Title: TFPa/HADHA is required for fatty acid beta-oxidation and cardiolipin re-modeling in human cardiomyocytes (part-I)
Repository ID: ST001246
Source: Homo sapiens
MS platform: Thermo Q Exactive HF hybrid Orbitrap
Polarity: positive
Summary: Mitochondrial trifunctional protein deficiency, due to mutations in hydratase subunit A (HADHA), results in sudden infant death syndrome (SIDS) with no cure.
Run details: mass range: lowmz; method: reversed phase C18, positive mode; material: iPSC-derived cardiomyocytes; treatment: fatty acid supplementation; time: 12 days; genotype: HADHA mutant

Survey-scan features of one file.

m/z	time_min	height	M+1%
990.851	10.52	2.5e5	-
999.763	10.52	2.5e5	-
744.666	10.53	8.1e5	60
983.883	10.53	6.4e5	-
806.759	10.53	2.1e5	-
1012.920	10.54	8.8e5	-
225.209	10.54	5.2e5	-
969.865	10.54	4.3e5	-
989.730	10.54	3.8e5	80
965.835	10.54	2.5e5	-
192.074	10.54	2.2e5	-
158.031	10.54	2.0e5	-
214.101	10.55	9.6e5	-
994.877	10.56	3.5e5	-
984.894	10.57	2.3e6	72
231.700	10.57	1.7e6	23
888.801	10.57	1.6e6	61
1036.926	10.57	1.6e6	83
1054.879	10.57	1.4e6	81
982.878	10.57	1.2e6	-
231.951	10.57	1.2e6	-
238.204	10.57	1.1e6	19
231.707	10.57	1.1e6	28
231.958	10.57	7.4e5	-
927.711	10.57	7.2e5	-
238.454	10.57	6.9e5	-
225.447	10.57	6.6e5	-
225.203	10.57	6.0e5	-
238.211	10.57	5.9e5	22
968.861	10.57	5.0e5	-
238.462	10.57	4.5e5	-
225.454	10.57	4.4e5	-
946.870	10.57	4.1e5	-
974.763	10.57	3.4e5	-
967.845	10.57	3.2e5	-
1013.923	10.57	3.0e5	-
832.773	10.57	2.9e5	49
225.196	10.58	1.0e6	15
214.101	10.58	7.1e5	-
1008.894	10.58	6.9e5	75
577.520	10.58	1.9e5	-
947.745	10.59	7.2e5	77
941.831	10.59	3.0e5	-
480.396	10.59	2.6e5	-
214.147	10.60	1.9e5	-
934.824	10.61	7.2e5	83
973.761	10.61	5.0e5	-
302.144	10.61	3.3e5	-
1025.922	10.61	2.4e5	-
532.440	10.61	2.3e5	-
1015.745	10.61	2.3e5	-
218.084	10.61	2.2e5	-
479.393	10.62	1.3e6	-
214.080	10.62	9.2e5	-
990.732	10.62	2.6e5	-
381.283	10.63	6.3e5	-
130.164	10.63	2.9e5	-
338.233	10.64	4.0e5	-
214.105	10.64	3.5e5	-
265.144	10.64	3.0e5	-
210.084	10.64	2.2e5	-
1034.912	10.64	2.0e5	-
226.951	10.64	2.0e5	-
227.206	10.64	2.0e5	-
898.785	10.64	1.9e5	-
301.194	10.64	1.9e5	-
121.028	10.64	2.9e5	-
279.177	10.64	2.9e5	-
967.846	10.64	2.3e5	-
1081.899	10.64	2.3e5	-
999.770	10.64	2.1e5	-
224.201	10.64	2.0e5	-
983.803	10.65	1.9e6	60
323.196	10.65	3.9e5	-
213.191	10.65	2.6e5	-
166.098	10.65	2.6e5	-
368.270	10.65	2.3e5	-
353.252	10.65	2.1e5	-
151.027	10.65	1.8e5	-
981.858	10.66	1.8e6	-
1048.927	10.66	1.0e6	79
225.209	10.66	5.1e5	-
1063.944	10.66	4.2e5	-
926.708	10.66	4.1e5	76
1062.941	10.66	4.0e5	-
856.779	10.66	6.5e5	65
859.794	10.66	3.7e5	-
1080.896	10.66	3.5e5	-
153.139	10.66	2.5e5	-
338.341	10.66	2.0e5	-
887.744	10.67	2.1e5	-
750.558	10.67	1.9e5	-
882.794	10.68	2.1e6	85
214.071	10.68	2.5e5	-
663.454	10.68	2.3e5	-
908.808	10.69	1.4e6	76
829.726	10.69	1.0e6	61
908.862	10.69	8.6e5	55
858.789	10.69	6.7e5	-
871.714	10.69	4.1e5	-
625.518	10.69	2.4e5	-
914.817	10.69	1.5e6	-
916.824	10.69	3.8e5	-
206.189	10.69	3.4e5	-
170.096	10.69	3.3e5	-
906.845	10.71	1.3e6	-
1010.823	10.71	3.8e5	-
214.101	10.71	9.7e5	-
923.872	10.71	6.5e5	-
963.904	10.71	4.5e5	-
206.194	10.71	2.3e5	-
827.780	10.73	1.3e6	19
188.054	10.73	9.2e5	-
891.815	10.73	6.4e5	86
603.534	10.73	2.4e6	60
219.454	10.73	2.2e6	-
668.634	10.73	2.2e6	40
551.503	10.73	2.1e6	38
225.951	10.73	1.9e6	-
212.699	10.73	1.8e6	-
212.943	10.73	1.7e6	-
225.707	10.73	1.7e6	-
940.832	10.73	1.3e6	61
918.845	10.73	1.2e6	27
903.715	10.73	1.2e6	-
917.829	10.73	1.2e6	-
915.820	10.73	1.2e6	-
225.958	10.73	1.1e6	-
212.950	10.73	1.0e6	-
304.207	10.73	1.0e6	-
975.904	10.73	9.0e5	-
897.731	10.73	8.8e5	71
883.983	10.73	8.0e5	-
909.407	10.73	6.9e5	-
961.844	10.73	4.2e5	-
194.117	10.73	3.1e5	-
845.917	10.73	3.1e5	-
907.850	10.74	9.4e5	-
959.883	10.75	8.8e5	-
987.914	10.75	2.7e6	-
943.843	10.77	5.3e5	-
924.748	10.77	4.0e5	-
195.123	10.77	4.1e5	-
884.806	10.78	2.5e6	72
910.823	10.78	1.6e6	55
958.878	10.78	1.4e6	-
902.901	10.78	1.2e6	-
988.918	10.78	9.8e5	-
944.858	10.78	4.7e5	-
694.650	10.78	4.1e5	-
247.167	10.78	3.7e5	-
965.732	10.78	3.6e5	-
1057.899	10.79	9.7e5	-
1009.821	10.79	8.2e5	-
923.745	10.79	6.0e5	-
960.839	10.79	5.3e5	-
833.779	10.79	4.4e5	-
1033.890	10.79	3.8e5	-
1074.943	10.79	2.9e5	-
939.716	10.79	2.1e5	-
966.848	10.80	4.0e5	-
124.087	10.80	3.2e5	-
932.776	10.80	1.9e5	-
149.020	10.80	4.6e5	-
945.867	10.80	2.8e5	-
858.791	10.81	1.6e6	56
832.775	10.81	8.0e5	-
1010.824	10.81	6.9e5	-
958.791	10.81	4.7e5	-
130.164	10.81	3.5e5	-
912.830	10.81	3.3e5	-
1032.887	10.82	1.1e6	-
219.048	10.82	6.5e5	-
889.763	10.82	3.2e5	58
195.157	10.82	2.9e5	-
350.254	10.82	2.9e5	-
962.849	10.82	2.8e5	-
966.735	10.82	2.7e5	-
1100.958	10.82	2.1e5	-
967.851	10.84	2.0e5	-
720.666	10.85	1.1e6	65
279.152	10.85	7.2e5	-
936.840	10.85	4.9e5	-
1035.834	10.85	3.7e5	-
1001.920	10.85	3.0e5	-
502.316	10.85	2.0e5	-
1062.942	10.85	1.9e5	-
214.146	10.86	2.0e5	-
949.762	10.87	5.5e5	71
1058.902	10.87	4.9e5	-
970.877	10.87	4.2e5	59
929.945	10.87	3.3e5	-
1036.839	10.87	2.7e5	-
992.863	10.87	2.2e5	-
1012.927	10.88	2.0e6	77
1056.896	10.88	1.3e6	-
232.204	10.88	7.5e5	22
984.893	10.88	7.3e5	62
808.775	10.88	5.8e5	61
125.107	10.88	5.7e5	-
232.455	10.88	4.9e5	-
232.211	10.88	4.8e5	20
991.747	10.88	3.9e5	67
232.462	10.88	2.9e5	-
996.894	10.88	2.7e5	-
839.790	10.88	2.6e5	-
750.558	10.88	2.6e5	-
210.058	10.88	2.5e5	-
338.342	10.88	2.3e5	-
1082.911	10.88	4.2e5	98
535.509	10.88	2.1e5	-
868.826	10.89	3.1e5	-
279.177	10.89	2.8e5	-
149.031	10.89	2.1e5	-
874.788	10.90	9.3e5	45
939.910	10.90	6.8e5	65
746.682	10.90	6.5e5	65
838.786	10.90	4.8e5	-
214.080	10.91	1.3e6	-
130.153	10.91	2.8e5	-
218.085	10.92	2.5e5	-
953.927	10.93	3.5e5	-
166.098	10.93	1.9e5	-
834.792	10.93	2.1e6	69
890.817	10.93	1.7e6	65
864.801	10.93	1.7e6	57
975.778	10.93	6.2e5	54
214.105	10.93	4.8e5	-
865.763	10.93	4.6e5	-
238.715	10.93	4.1e5	-
839.747	10.93	3.6e5	60
561.524	10.93	3.5e5	-
996.893	10.93	3.5e5	-
238.966	10.93	2.8e5	-
563.540	10.93	2.8e5	31
895.772	10.93	2.0e5	52
537.525	10.93	2.0e5	-
1038.943	10.94	1.9e6	73
1010.910	10.94	7.1e5	61
916.832	10.94	6.7e5	69
238.708	10.94	6.6e5	23
238.958	10.94	4.4e5	-
962.857	10.94	4.0e5	76
904.869	10.94	2.3e5	71
216.095	10.95	7.5e5	-
1017.763	10.95	3.4e5	64
214.032	10.95	2.5e5	-
214.102	10.95	9.7e5	-
214.074	10.95	4.4e5	-
955.737	10.95	2.9e5	-
884.807	10.96	1.4e6	73
772.697	10.96	6.6e5	66
1064.959	10.96	5.9e5	-
1050.943	10.97	9.4e5	91
962.810	10.97	4.3e5	-
866.765	10.97	3.1e5	-
245.212	10.97	2.2e5	-
1022.909	10.97	2.1e5	-
977.781	10.97	2.0e5	-
918.840	10.97	1.8e5	-
214.148	10.98	2.2e5	-
192.074	10.98	2.1e5	-
936.841	10.99	8.7e5	72
121.028	10.99	3.6e5	-
1052.950	10.99	3.4e5	-
368.270	10.99	2.5e5	-
944.854	10.99	2.0e5	-
987.826	11.00	8.2e5	-
915.778	11.00	8.0e5	63
889.762	11.00	4.1e5	65
130.164	11.00	3.6e5	-
393.291	11.00	3.3e5	-
1036.925	11.00	2.5e5	-
1066.965	11.00	2.2e5	-
419.316	11.00	1.9e5	-
213.230	11.01	2.7e5	-
214.953	11.01	2.7e5	-
1009.891	11.01	6.4e5	-
1001.794	11.01	2.8e5	61
138.091	11.01	2.4e5	-
371.316	11.01	1.9e5	-
142.004	11.01	1.9e5	-
353.252	11.02	2.3e5	-
1011.835	11.03	1.6e6	65
413.266	11.03	1.3e6	29
1065.962	11.03	4.6e5	-
1076.959	11.03	4.3e5	83
213.191	11.03	3.1e5	-
317.115	11.03	3.0e5	-
226.951	11.03	2.7e5	-
436.342	11.03	2.1e5	-
338.233	11.03	5.1e5	27
493.408	11.03	4.7e5	-
941.793	11.03	2.9e5	67
1090.973	11.03	2.7e5	96
323.197	11.04	4.1e5	-
210.058	11.04	2.4e5	-
225.209	11.05	6.2e5	-
1037.851	11.05	4.8e5	75
891.776	11.05	3.9e5	-
216.923	11.05	3.1e5	-
435.322	11.05	2.1e5	-
149.030	11.05	2.0e5	-
214.110	11.06	2.1e5	-
214.033	11.06	2.5e5	-
149.016	11.06	2.5e5	-
214.071	11.06	2.2e5	-
1033.899	11.07	2.0e6	-
917.792	11.07	8.1e5	54
942.848	11.07	5.9e5	67
279.141	11.07	3.8e5	-
464.374	11.07	3.7e5	-
279.145	11.07	3.7e5	-
1035.906	11.07	2.9e5	-
892.780	11.07	2.6e5	-
217.968	11.07	2.3e5	-
859.764	11.08	2.4e5	-
941.731	11.08	2.3e5	-
886.780	11.08	1.9e5	-
857.757	11.10	1.3e6	65
1034.902	11.10	8.7e5	-
939.855	11.10	8.1e5	-
605.550	11.10	6.7e5	36
579.535	11.10	6.7e5	47
962.854	11.10	4.0e5	77
578.523	11.10	3.0e5	-
968.864	11.10	2.9e5	-
213.197	11.10	2.6e5	-
1032.895	11.11	2.6e6	-
962.909	11.11	2.6e6	66
886.822	11.11	2.3e6	64
922.879	11.11	1.8e6	60
1000.927	11.11	1.8e6	67
911.792	11.11	1.4e6	-
1058.910	11.11	1.2e6	73
226.204	11.11	1.2e6	18
219.700	11.11	1.1e6	20
934.876	11.11	9.9e5	51
936.891	11.11	7.9e5	78
226.455	11.11	7.7e5	-
226.211	11.11	7.2e5	15
219.707	11.11	6.8e5	-
961.897	11.11	6.4e5	-
219.951	11.11	6.4e5	-
879.922	11.11	4.6e5	-
925.763	11.11	4.6e5	76
226.462	11.11	4.4e5	-
946.877	11.11	4.3e5	64
219.958	11.11	4.0e5	-
899.746	11.11	3.6e5	-
232.708	11.11	3.3e5	-
921.867	11.11	3.1e5	-
232.959	11.11	2.1e5	-
304.209	11.12	5.2e5	-
967.746	11.14	2.8e5	-
900.751	11.14	2.5e5	-
960.895	11.15	8.2e5	-
577.519	11.15	5.9e5	-
1015.946	11.15	4.9e5	54
603.535	11.15	3.9e5	39
1060.917	11.15	3.6e5	-
940.861	11.15	2.9e5	-
551.504	11.15	2.3e5	-
912.795	11.15	2.2e5	-
993.764	11.15	2.1e5	50
808.775	11.16	3.7e5	-
968.750	11.16	2.5e5	-
951.774	11.16	2.5e5	-
214.069	11.16	2.2e5	-
432.238	11.16	2.1e5	-
1037.850	11.16	2.1e5	74
663.453	11.16	2.0e5	-
860.807	11.17	1.6e6	62
834.791	11.17	1.4e6	69
938.855	11.17	1.2e6	-
1014.943	11.17	6.9e5	-
986.908	11.17	2.8e5	-
224.201	11.17	2.0e5	-
214.100	11.18	8.1e5	-
865.762	11.18	3.8e5	60
839.746	11.18	2.9e5	67
158.154	11.18	2.1e5	-
142.004	11.19	2.8e5	-
943.809	11.19	2.7e5	-
214.952	11.19	2.6e5	-
213.232	11.19	2.4e5	-
214.146	11.19	2.4e5	-
1084.927	11.19	3.1e5	97
891.778	11.19	3.0e5	66
369.352	11.20	2.0e6	35
192.138	11.20	3.5e5	-
217.970	11.20	2.9e5	-
696.666	11.20	2.2e5	-
214.074	11.21	4.4e5	-
214.105	11.21	3.6e5	-
722.681	11.22	2.6e6	56
727.637	11.22	6.3e5	44
964.872	11.22	3.4e5	97
987.835	11.23	1.8e6	-
214.071	11.23	2.8e5	-
